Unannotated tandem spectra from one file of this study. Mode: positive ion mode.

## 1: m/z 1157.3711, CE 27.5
strong [above 30% of base peak]: [134.060 / 146.060 / 166.086 / 263.118 / 291.113 / 295.107 / 297.123 / 337.118 / 462.201 / 488.181 / 520.204 / 645.262 / 677.280]
medium [10-30%]: [162.055 / 323.104 / 645.352 / 905.796 / 1091.908]

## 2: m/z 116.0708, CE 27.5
strong [above 30% of base peak]: [70.066]
medium [10-30%]: [116.071]

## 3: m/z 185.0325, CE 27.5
strong [above 30% of base peak]: [119.019 / 120.020 / 121.016 / 139.027 / 142.035 / 143.036 / 144.033 / 144.051 / 165.051 / 166.052 / 167.049]
medium [10-30%]: [122.846 / 175.890]

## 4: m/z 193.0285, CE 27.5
strong [above 30% of base peak]: [56.966 / 128.986 / 146.996 / 152.002 / 170.012 / 193.028]
medium [10-30%]: [110.976]
weak [below 10%]: [57.071 / 59.914 / 65.086 / 67.911 / 71.952 / 75.991 / 91.055 / 97.992 / 105.070 / 115.054 / 116.002 / 121.065 / 137.059 / 165.007 / 173.121 / 188.022]

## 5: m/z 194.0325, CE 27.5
strong [above 30% of base peak]: [86.061 / 106.092 / 162.966 / 169.978]

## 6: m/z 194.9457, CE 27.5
strong [above 30% of base peak]: [94.930 / 138.505 / 194.946]
medium [10-30%]: [50.859 / 51.549 / 56.715 / 57.997 / 70.599 / 76.559 / 102.165 / 109.370 / 124.610]

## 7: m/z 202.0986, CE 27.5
strong [above 30% of base peak]: [56.965 / 57.071 / 78.991 / 114.055]

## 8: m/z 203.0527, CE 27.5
strong [above 30% of base peak]: [203.053]
weak [below 10%]: [50.980 / 54.961 / 65.078 / 113.071 / 119.019 / 142.036 / 143.981 / 153.000 / 161.029]

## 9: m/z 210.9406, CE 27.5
strong [above 30% of base peak]: [58.026 / 65.246 / 66.730 / 80.690 / 81.585 / 86.389 / 98.031 / 210.941]

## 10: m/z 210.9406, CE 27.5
strong [above 30% of base peak]: [210.941]
medium [10-30%]: [66.484 / 133.217]

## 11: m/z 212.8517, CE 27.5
strong [above 30% of base peak]: [212.852]
medium [10-30%]: [72.082 / 73.029]
weak [below 10%]: [61.026 / 69.034 / 85.029 / 94.930 / 96.045 / 124.077 / 185.029 / 196.048]

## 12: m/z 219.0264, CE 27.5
strong [above 30% of base peak]: [52.399 / 59.622 / 61.105 / 94.413 / 129.155 / 166.149 / 219.027]

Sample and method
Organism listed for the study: Marchantia polymorpha
Acquired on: Q Exactive
Study: Reference metabolome of Marchantia polymorpha, several tissues, redundant spectra removed
